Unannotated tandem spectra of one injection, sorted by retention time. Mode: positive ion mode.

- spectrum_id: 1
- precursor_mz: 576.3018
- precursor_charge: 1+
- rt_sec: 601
#M/Z	Height %
83.0493	7
101.0598	10
111.0442	40
129.0547	17
147.0653	4
169.0862	19
187.0967	100
227.1281	19
373.1861	24
559.2757	58

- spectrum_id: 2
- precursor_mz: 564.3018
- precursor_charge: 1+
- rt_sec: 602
#M/Z	Height %
111.0442	25
115.0755	7
129.0547	9
143.0705	9
161.0811	6
169.0863	5
201.1123	100
387.2019	23

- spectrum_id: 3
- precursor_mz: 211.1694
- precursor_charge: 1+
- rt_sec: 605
#M/Z	Height %
81.0701	17
83.0857	24
85.1013	13
95.0493	7
95.0856	100
97.1012	25
109.0649	12
109.1013	72
113.0598	8
123.0805	60
123.1168	30
125.0598	7
127.0755	14
137.0962	16
141.0910	26
155.1067	6
165.1640	35
211.1694	97

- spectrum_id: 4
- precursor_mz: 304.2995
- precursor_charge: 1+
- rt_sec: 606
#M/Z	Height %
91.0543	28
212.2374	16
304.2995	100

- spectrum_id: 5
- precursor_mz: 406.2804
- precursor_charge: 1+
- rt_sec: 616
#M/Z	Height %
111.0441	4
127.1118	13
185.1537	100
371.2433	8

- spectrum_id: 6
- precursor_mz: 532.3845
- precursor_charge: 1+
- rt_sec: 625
#M/Z	Height %
81.0701	28
89.0597	100
93.0699	33
107.0854	35
109.1013	36
119.0857	33
121.0652	51
121.1011	26
123.1171	26
133.0860	64
135.0805	31
165.0914	38
233.1902	36
270.3151	39
277.2151	48
403.2313	33
447.3466	26
515.3572	33

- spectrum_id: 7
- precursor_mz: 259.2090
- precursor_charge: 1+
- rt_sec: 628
#M/Z	Height %
77.0058	8
81.0701	4
83.0857	14
85.1014	4
87.0264	3
91.0213	5
95.0856	4
97.1013	12
101.0421	2
105.0370	3
109.1013	3
111.1169	4
115.0577	2
119.0525	2
133.0682	3
147.0838	3
175.1152	2
259.2089	100

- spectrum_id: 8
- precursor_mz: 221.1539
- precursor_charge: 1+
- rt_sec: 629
#M/Z	Height %
95.0856	4
107.0856	11
109.1013	4
119.0856	6
123.0806	4
135.0805	4
135.1169	3
137.0961	4
147.0806	6
153.0911	29
161.1326	4
163.1118	4
165.0912	36
179.1432	8
185.1327	5
193.1588	38
203.1433	12
221.1538	100

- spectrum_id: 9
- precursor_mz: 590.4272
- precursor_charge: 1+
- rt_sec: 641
#M/Z	Height %
85.1014	20
87.0443	13
89.0599	100
121.0649	31
133.0861	77
135.0806	8
147.0804	13
149.0962	11
163.1122	7
165.0914	20
177.1125	23
209.1174	7
247.2059	22
270.3156	16
291.2319	44
335.2578	8
447.2590	9
573.3997	13

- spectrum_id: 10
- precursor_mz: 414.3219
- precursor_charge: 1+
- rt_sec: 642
#M/Z	Height %
85.1013	21
89.0598	50
93.0699	8
121.0649	74
133.0860	27
147.0805	6
165.0912	49
177.1124	7
183.1018	5
209.1174	13
247.2057	6
271.1541	100
291.2316	5
397.2954	6

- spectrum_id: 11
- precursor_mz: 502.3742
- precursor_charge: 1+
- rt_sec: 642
#M/Z	Height %
85.1014	23
87.0442	7
89.0599	100
93.0701	6
121.0649	55
133.0861	74
135.0804	5
147.0806	13
149.0964	7
165.0913	41
177.1126	21
209.1174	16
247.2059	24
271.1542	6
291.2318	41
335.2584	6
359.2070	50
485.3477	26

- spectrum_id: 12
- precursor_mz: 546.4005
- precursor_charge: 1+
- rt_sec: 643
#M/Z	Height %
85.1014	17
87.0442	11
89.0598	100
93.0701	9
121.0650	51
133.0861	66
135.0806	13
147.0807	17
149.0963	16
163.1122	8
165.0914	28
177.1129	19
209.1174	15
247.2062	19
291.2318	32
335.2583	7
403.2337	21
529.3762	15

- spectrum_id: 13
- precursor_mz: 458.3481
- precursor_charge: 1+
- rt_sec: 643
#M/Z	Height %
85.1014	23
89.0599	85
93.0700	10
121.0649	78
133.0861	68
135.0806	5
147.0806	12
149.0964	6
165.0913	56
177.1124	12
209.1174	23
227.1276	6
247.2059	18
271.1534	5
291.2319	25
315.1805	100
441.3219	25
447.3484	5

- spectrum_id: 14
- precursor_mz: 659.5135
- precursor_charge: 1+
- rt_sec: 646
#M/Z	Height %
79.0545	10
81.0701	16
83.0858	8
91.0543	9
93.0700	6
94.0652	7
95.0856	15
96.0808	5
97.1014	7
105.0699	6
109.1014	8
119.0857	8
133.1013	7
262.2531	77
280.2635	34
500.4831	91
518.4937	100
598.4585	5

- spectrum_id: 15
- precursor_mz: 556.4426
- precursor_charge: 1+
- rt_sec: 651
#M/Z	Height %
85.1014	17
87.0442	5
89.0598	100
97.1013	4
117.0911	6
133.0860	55
177.1123	18
257.2476	8
301.2736	4
371.2278	5
539.4158	8

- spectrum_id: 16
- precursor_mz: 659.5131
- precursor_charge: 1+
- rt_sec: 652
#M/Z	Height %
79.0545	10
81.0702	16
83.0858	9
91.0543	8
93.0701	7
94.0653	6
95.0856	15
96.0808	5
97.1013	8
105.0700	5
109.1013	6
119.0857	9
133.1014	6
256.2642	4
262.2531	72
280.2635	36
500.4833	89
518.4937	100

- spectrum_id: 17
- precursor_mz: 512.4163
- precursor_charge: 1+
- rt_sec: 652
#M/Z	Height %
85.1013	17
89.0598	100
97.1013	4
117.0911	5
133.0860	56
177.1123	18
257.2476	8
301.2735	5
327.2014	8
495.3895	13

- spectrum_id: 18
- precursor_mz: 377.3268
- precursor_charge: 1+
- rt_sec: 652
#M/Z	Height %
85.1014	45
89.0599	100
107.0704	7
133.0861	47
151.0967	9
177.1124	9
195.1229	49
377.3255	8

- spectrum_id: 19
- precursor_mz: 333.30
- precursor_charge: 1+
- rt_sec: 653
#M/Z	Height %
85.1014	59
89.0598	100
107.0704	6
133.0860	19
151.0966	57
283.2418	12
301.2164	4

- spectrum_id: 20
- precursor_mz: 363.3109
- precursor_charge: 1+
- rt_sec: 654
#M/Z	Height %
85.1014	17
89.0599	100
107.0704	6
133.0861	35
151.0967	5
177.1124	6
195.1230	18
363.3129	5

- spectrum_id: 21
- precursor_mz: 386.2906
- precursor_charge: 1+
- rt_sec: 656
#M/Z	Height %
81.0702	8
83.0857	6
84.0446	34
95.0857	11
97.1013	7
98.0602	25
109.1013	7
116.0708	57
144.0657	100
158.0815	32
159.0655	6
176.0920	64
305.2114	9
319.2994	5
336.3271	5
337.2386	17
345.2251	10
386.2895	12

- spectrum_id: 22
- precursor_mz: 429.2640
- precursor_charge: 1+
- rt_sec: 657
#M/Z	Height %
95.0857	10
107.0858	8
109.1013	7
121.1014	9
133.1012	10
147.1170	7
213.1640	8
227.1428	8
269.1546	8
333.2224	9
351.2335	9
357.2434	7
361.2173	13
379.2274	23
393.2428	12
397.2382	15
411.2533	61
429.2646	100

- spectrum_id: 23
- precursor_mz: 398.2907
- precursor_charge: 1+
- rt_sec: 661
#M/Z	Height %
85.1014	14
105.0698	4
117.0548	100
121.0649	7
133.0647	5
149.0964	12
165.0916	4
177.0912	11
255.1230	31

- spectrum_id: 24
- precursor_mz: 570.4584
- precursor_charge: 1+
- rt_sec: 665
#M/Z	Height %
85.1014	15
87.0442	6
89.0599	100
117.0909	5
133.0860	57
177.1123	21
227.2009	28
271.2636	6
315.2886	4
371.2276	8
553.4316	9

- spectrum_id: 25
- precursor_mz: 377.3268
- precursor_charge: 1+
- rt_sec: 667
#M/Z	Height %
85.1014	15
89.0599	100
107.0704	7
133.0861	38
151.0967	5
177.1122	6
195.1229	24
336.2431	5
377.3312	5

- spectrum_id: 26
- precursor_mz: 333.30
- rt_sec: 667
#M/Z	Height %
85.1014	18
89.0599	100
107.0705	6
133.0861	18
151.0967	34

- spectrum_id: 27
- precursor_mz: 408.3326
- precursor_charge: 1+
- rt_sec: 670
#M/Z	Height %
85.1014	7
87.0443	5
89.0599	15
117.0548	100
163.0968	6
223.1180	16
257.2474	4

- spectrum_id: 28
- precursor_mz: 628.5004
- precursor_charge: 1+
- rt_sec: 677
#M/Z	Height %
85.1014	18
87.0444	7
89.0598	100
97.1012	5
111.1169	4
117.0910	8
133.0861	61
177.1123	23
285.2788	6
611.4741	5

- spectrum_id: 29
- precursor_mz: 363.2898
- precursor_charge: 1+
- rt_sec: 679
#M/Z	Height %
107.0857	4
119.0856	4
133.1011	6
135.1169	5
175.1484	5
191.1431	8
303.2680	21
331.2633	100

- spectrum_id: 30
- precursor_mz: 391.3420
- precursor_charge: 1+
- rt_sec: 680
#M/Z	Height %
85.1013	17
89.0598	100
107.0703	7
133.0860	37
151.0966	6
177.1124	7
195.1228	20
391.3421	5

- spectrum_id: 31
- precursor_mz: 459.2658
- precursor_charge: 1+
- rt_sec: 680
#M/Z	Height %
291.0779	49
347.1411	45
403.2036	100
459.2644	13

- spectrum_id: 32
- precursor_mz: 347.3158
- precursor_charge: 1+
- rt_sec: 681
#M/Z	Height %
85.1014	17
89.0598	100
107.0704	6
133.0860	18
151.0966	28

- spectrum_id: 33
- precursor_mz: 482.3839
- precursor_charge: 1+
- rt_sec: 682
#M/Z	Height %
81.0699	7
95.0854	9
109.1014	6
133.1012	5
145.1016	6
183.1020	5
189.0909	7
203.1066	7
227.2007	22
273.2575	6
379.2987	9
387.3264	5
389.3050	27
397.3108	48
411.3250	15
415.3201	5
429.3367	100
447.3477	38

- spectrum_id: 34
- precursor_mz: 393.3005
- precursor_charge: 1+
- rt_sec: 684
#M/Z	Height %
81.0701	7
93.0700	6
95.0854	6
101.0959	5
107.0853	7
109.0649	4
121.1011	4
123.0806	4
135.0804	16
147.1174	7
165.1278	5
177.1276	21
179.1437	4
191.1433	6
329.2479	5
352.2746	5
361.2743	100

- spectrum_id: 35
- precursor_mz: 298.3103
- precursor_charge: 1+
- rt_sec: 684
#M/Z	Height %
104.0615	2
172.1688	3
208.8988	2
298.3099	100

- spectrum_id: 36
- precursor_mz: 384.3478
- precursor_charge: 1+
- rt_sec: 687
#M/Z	Height %
81.0701	16
83.0858	26
95.0856	20
97.1013	31
100.0759	11
107.0855	9
109.1013	16
111.0807	10
111.1169	15
114.0915	22
121.1013	12
123.1168	10
135.1166	14
149.1325	13
303.3043	21
321.3155	29
324.3258	9
338.3417	100

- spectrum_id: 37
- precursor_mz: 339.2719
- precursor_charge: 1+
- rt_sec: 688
#M/Z	Height %
77.0057	2
81.0701	7
83.0856	4
95.0856	11
97.1012	4
107.0857	4
109.1014	11
111.1170	3
121.1013	3
123.1170	8
135.1164	4
137.1322	4
149.1326	4
151.1485	3
163.1480	4
177.1639	3
289.2885	5
339.2723	100

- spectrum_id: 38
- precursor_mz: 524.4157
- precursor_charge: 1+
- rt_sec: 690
#M/Z	Height %
85.1013	13
89.0598	22
117.0547	100
133.0859	11
161.0812	10
311.1693	6
524.4149	8

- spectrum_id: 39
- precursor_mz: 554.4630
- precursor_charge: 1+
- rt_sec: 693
#M/Z	Height %
83.0858	5
85.1013	17
87.0441	4
89.0598	100
97.1012	6
117.0912	5
133.0860	52
177.1123	15
299.2944	5
327.2016	9
537.4365	11

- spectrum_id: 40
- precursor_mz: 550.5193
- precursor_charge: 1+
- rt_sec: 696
#M/Z	Height %
94.0651	6
250.2533	6
262.2529	100
280.2638	15
518.4940	11

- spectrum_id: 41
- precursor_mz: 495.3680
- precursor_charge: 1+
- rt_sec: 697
#M/Z	Height %
81.0700	23
95.0855	29
133.1013	12
135.1167	10
149.1326	9
157.0861	19
285.2575	19
303.2677	60
361.2724	27
363.2896	100
367.3001	24
385.3096	31
395.2922	10
399.3264	44
417.3377	11
427.3202	27
445.3309	32
477.3561	42

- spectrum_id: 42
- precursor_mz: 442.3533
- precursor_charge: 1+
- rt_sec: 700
#M/Z	Height %
84.0446	48
98.0601	24
116.0706	59
144.0656	100
158.0815	33
159.0652	6
176.0920	64

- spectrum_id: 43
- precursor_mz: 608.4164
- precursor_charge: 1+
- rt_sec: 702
#M/Z	Height %
81.0700	36
83.0860	26
95.0856	54
107.0855	24
109.1014	56
121.1014	32
155.1068	57
165.1637	26
183.1744	33
219.2116	14
237.2215	19
247.2417	19
275.2373	37
293.2472	52
316.1758	100
362.3048	58
426.2470	18
608.4177	67

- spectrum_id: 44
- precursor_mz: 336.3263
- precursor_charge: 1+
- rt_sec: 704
#M/Z	Height %
81.0701	92
83.0858	56
93.0699	22
95.0856	100
97.1013	52
107.0856	25
109.1013	74
111.1169	19
121.1014	35
123.1169	33
133.1013	26
135.1168	29
147.1166	22
149.1327	21
161.1327	21
301.2888	49
319.3000	82
336.3269	34

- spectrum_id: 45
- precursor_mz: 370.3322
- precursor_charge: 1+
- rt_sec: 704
#M/Z	Height %
104.0707	100
267.2685	4
296.2953	7
338.3055	45

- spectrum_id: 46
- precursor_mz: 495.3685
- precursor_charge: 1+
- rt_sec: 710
#M/Z	Height %
81.0700	24
95.0856	35
121.1014	17
133.1007	18
157.0863	25
159.0807	18
303.2681	66
325.2882	23
361.2739	38
363.2896	100
367.3002	33
385.3095	35
395.2943	20
399.3257	67
417.3385	33
427.3203	35
445.3310	42
477.3570	46

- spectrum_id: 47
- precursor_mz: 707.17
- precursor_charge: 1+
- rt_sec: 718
#M/Z	Height %
91.0575	25
93.0543	8
225.0627	9
286.0110	4
287.0085	8
288.0069	7
300.0630	4
301.0619	9
302.0616	10
356.0730	7
357.0686	14
358.0690	17
359.0686	9
362.0278	10
363.0269	7
432.0872	9
433.0860	4
707.1696	100

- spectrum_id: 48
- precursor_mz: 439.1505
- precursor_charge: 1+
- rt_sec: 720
#M/Z	Height %
371.1631	100

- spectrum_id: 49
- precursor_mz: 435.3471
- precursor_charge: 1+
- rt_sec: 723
#M/Z	Height %
81.0700	31
95.0856	48
107.0854	23
109.1013	32
119.0858	20
121.1014	20
133.1010	18
145.1011	19
157.0866	25
159.0807	21
205.1228	21
299.2732	22
301.2890	39
305.2825	28
325.2888	32
399.3260	100
403.3214	20
417.3365	41

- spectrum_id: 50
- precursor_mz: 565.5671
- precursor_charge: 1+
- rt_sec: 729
#M/Z	Height %
281.2950	30
282.2791	97
299.3055	23
309.3262	28
310.3102	100
327.3371	22
565.5668	12

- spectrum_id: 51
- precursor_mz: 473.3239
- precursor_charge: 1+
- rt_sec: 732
#M/Z	Height %
79.9411	3
136.0484	3
187.1561	3
369.0128	3
399.3766	3
430.0219	3
473.3235	100

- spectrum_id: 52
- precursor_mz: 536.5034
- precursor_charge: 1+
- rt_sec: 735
#M/Z	Height %
80.0495	10
81.0700	9
82.0652	6
91.0544	5
93.0697	5
94.0652	50
95.0856	7
96.0808	6
105.0699	6
109.1014	5
119.0855	6
262.2529	100
280.2631	38
299.0608	14
518.4886	6

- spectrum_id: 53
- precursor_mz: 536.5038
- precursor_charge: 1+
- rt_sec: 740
#M/Z	Height %
79.0543	6
80.0498	10
81.0699	8
82.0653	5
91.0543	5
93.0698	5
94.0652	52
95.0856	7
96.0809	6
107.0857	5
133.1014	5
262.2530	100
280.2635	42
299.0610	11
518.4937	10

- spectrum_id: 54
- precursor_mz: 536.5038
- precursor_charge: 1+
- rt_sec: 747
#M/Z	Height %
79.0546	6
80.0497	9
81.0701	6
82.0652	5
91.0542	5
93.0701	6
94.0652	43
95.0857	8
96.0807	6
105.0698	5
119.0855	6
133.1010	4
262.2530	100
280.2634	39
299.0618	7

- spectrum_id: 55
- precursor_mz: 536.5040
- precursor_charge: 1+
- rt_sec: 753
#M/Z	Height %
79.0543	6
80.0497	9
81.0701	7
82.0652	7
91.0541	4
93.0700	5
94.0652	51
95.0856	5
96.0807	8
105.0699	4
119.0858	7
133.1015	4
262.2530	100
280.2635	43
299.0623	7
518.4918	6
536.5117	5

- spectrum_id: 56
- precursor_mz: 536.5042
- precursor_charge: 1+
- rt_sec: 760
#M/Z	Height %
80.0498	12
81.0701	9
82.0654	5
83.0857	5
91.0542	6
93.0700	7
94.0652	42
95.0855	7
96.0808	9
108.0808	5
119.0856	6
133.1013	5
262.2529	100
280.2633	41
299.0613	8
518.4899	7

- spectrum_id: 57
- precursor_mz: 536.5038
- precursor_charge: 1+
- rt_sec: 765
#M/Z	Height %
79.0544	5
80.0498	9
81.0698	8
82.0653	5
93.0699	6
94.0652	48
95.0855	8
96.0807	7
105.0700	6
119.0857	6
262.2530	100
280.2632	45
299.0627	4
518.4913	6

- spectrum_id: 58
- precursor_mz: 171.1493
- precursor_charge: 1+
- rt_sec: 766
#M/Z	Height %
83.0857	11
89.0710	73
171.1493	100

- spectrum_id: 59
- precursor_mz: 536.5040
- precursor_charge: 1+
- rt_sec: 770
#M/Z	Height %
80.0498	10
81.0701	7
82.0654	6
91.0542	5
93.0700	8
94.0653	47
95.0859	8
96.0808	7
105.0699	5
119.0856	6
122.0962	6
262.2531	100
280.2637	43
299.0615	5
518.4948	9

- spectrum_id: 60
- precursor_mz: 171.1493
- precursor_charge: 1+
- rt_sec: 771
#M/Z	Height %
83.0857	14
89.0710	77
171.1493	100

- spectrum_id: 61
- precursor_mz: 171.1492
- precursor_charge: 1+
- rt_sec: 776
#M/Z	Height %
83.0857	11
89.0711	77
171.1492	100

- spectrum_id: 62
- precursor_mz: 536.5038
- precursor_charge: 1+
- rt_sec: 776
#M/Z	Height %
79.0544	5
80.0497	10
81.0699	9
93.0699	7
94.0652	40
95.0856	5
96.0807	4
105.0700	6
133.1010	6
262.2531	100
280.2634	41
299.0612	5
518.4872	4

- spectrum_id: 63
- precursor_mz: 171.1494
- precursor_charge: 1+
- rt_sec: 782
#M/Z	Height %
83.0858	10
89.0711	72
171.1493	100

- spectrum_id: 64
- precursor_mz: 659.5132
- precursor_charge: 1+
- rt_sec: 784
#M/Z	Height %
79.0545	12
81.0701	16
83.0858	8
91.0544	10
93.0701	8
94.0652	8
95.0856	16
96.0808	5
97.1013	9
105.0701	6
109.1013	7
119.0857	9
133.1013	7
262.2531	79
280.2635	37
500.4832	100
518.4938	97
598.4600	5

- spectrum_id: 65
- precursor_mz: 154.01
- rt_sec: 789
#M/Z	Height %
84.9599	99
89.0022	34
89.9510	19
89.9625	12
90.0009	80
98.0073	16
99.0061	31
101.0115	65
102.9706	20
112.9669	100
113.0167	22
113.9639	28
119.9574	16
120.9808	12
130.9776	51
130.9890	25
141.9589	11
148.9778	15

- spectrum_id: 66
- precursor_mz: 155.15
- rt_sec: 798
#M/Z	Height %
83.0857	5
90.9478	29
108.9584	6
113.9638	100
131.9744	52

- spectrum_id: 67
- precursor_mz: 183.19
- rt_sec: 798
#M/Z	Height %
90.9478	25
101.1075	4
108.9584	7
113.9638	100
125.9611	5
130.9666	6
131.9744	47
141.9588	27
148.9772	10
154.9904	4
159.9694	33

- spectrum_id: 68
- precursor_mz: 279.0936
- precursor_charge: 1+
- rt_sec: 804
#M/Z	Height %
80.9482	4
84.9597	4
121.1016	1
149.0237	17
159.1177	1
173.0969	3
191.1070	1
205.0864	1
213.9231	1
214.9233	3
219.0573	28
219.1012	1
219.8984	1
237.9085	13
253.8802	1
255.8793	7
255.9199	1
279.0934	100

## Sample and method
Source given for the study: environmental samples
MS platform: Q Exactive
Setting: coral reef, Moorea
Material: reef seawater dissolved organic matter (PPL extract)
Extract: solid-phase extraction (PPL)
Title: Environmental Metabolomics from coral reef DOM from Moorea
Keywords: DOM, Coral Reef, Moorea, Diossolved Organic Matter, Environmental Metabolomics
